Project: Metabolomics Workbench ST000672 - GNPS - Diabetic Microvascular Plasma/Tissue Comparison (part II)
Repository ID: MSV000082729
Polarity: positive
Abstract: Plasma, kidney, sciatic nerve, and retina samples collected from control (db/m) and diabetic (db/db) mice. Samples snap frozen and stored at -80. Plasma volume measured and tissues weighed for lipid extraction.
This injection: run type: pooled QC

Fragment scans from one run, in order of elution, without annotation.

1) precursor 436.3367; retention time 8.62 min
very strong (over 60%): 391.2837	436.3414
strong (25 to 60%): 149.0235
medium (5 to 25%): 167.0333	261.1535	279.1570	385.2244	394.1989	419.3083
weak (up to 5%): 88.1135	88.1212	353.1950

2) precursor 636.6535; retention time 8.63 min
very strong (over 60%): 618.6175
strong (25 to 60%): 264.2692
medium (5 to 25%): 282.2797	600.6073
weak (up to 5%): 250.2536	252.2685	588.6077

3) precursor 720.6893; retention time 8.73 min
very strong (over 60%): 720.6940
strong (25 to 60%): 184.0742	421.3321	423.3468	579.5331	601.5180
medium (5 to 25%): 59.0630	454.4281	605.5507	703.5862	703.6167
weak (up to 5%): 290.2758	644.6477	685.6038

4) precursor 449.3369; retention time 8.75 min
very strong (over 60%): 59.0631	449.3364
weak (up to 5%): 419.3439

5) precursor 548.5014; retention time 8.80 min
very strong (over 60%): 264.2673	419.3531	475.4112
strong (25 to 60%): 149.0580	531.4825
medium (5 to 25%): 107.0498	163.1133	167.0685	210.1846	282.2891	313.2319	531.3602
weak (up to 5%): 273.1718	282.3287

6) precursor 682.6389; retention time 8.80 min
very strong (over 60%): 383.3157	409.3315	577.5181
medium (5 to 25%): 411.3472	549.4871	664.6597
weak (up to 5%): 265.2542	381.2962	437.3641	665.4590	665.5783

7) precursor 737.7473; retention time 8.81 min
very strong (over 60%): 737.7476
strong (25 to 60%): 88.1136
medium (5 to 25%): 632.6354	650.6494
weak (up to 5%): 184.0732	264.2675	431.2786	432.2820	614.6172	620.6193	638.6475	702.5590	702.5780	735.4065

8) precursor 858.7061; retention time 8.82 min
very strong (over 60%): 858.6936
medium (5 to 25%): 132.1388	397.3800	547.4785	561.4441	587.4548	763.5046	775.5126	781.5582	840.6785	841.6572	841.6987
weak (up to 5%): 184.0701	277.2136

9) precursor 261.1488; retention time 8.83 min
very strong (over 60%): 98.9768
strong (25 to 60%): 99.9805	140.0039	158.9976	159.0322	219.1240
medium (5 to 25%): 54.9867	88.1110	141.0047	141.0370	160.0057	160.0350	226.1552	261.1528

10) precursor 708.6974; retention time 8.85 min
very strong (over 60%): 708.6941
medium (5 to 25%): 59.0630	409.3307	575.5026	603.5325	632.6321
weak (up to 5%): 264.2682	411.3463	435.3458	437.3598	463.3789	547.4703	650.6396	706.4418

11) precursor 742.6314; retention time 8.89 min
very strong (over 60%): 397.3670	601.5125
strong (25 to 60%): 443.3188	603.5293	627.5384	725.6188
medium (5 to 25%): 184.0767	265.2500	385.2817	443.2997	601.5384	627.5659	707.5309	707.5826

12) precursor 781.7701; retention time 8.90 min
very strong (over 60%): 132.1389	781.7737
medium (5 to 25%): 184.0735	598.4803	682.6625	746.6393	764.6532
weak (up to 5%): 86.0974	88.1131	185.0755	722.4630	722.4912	752.1262	756.5454
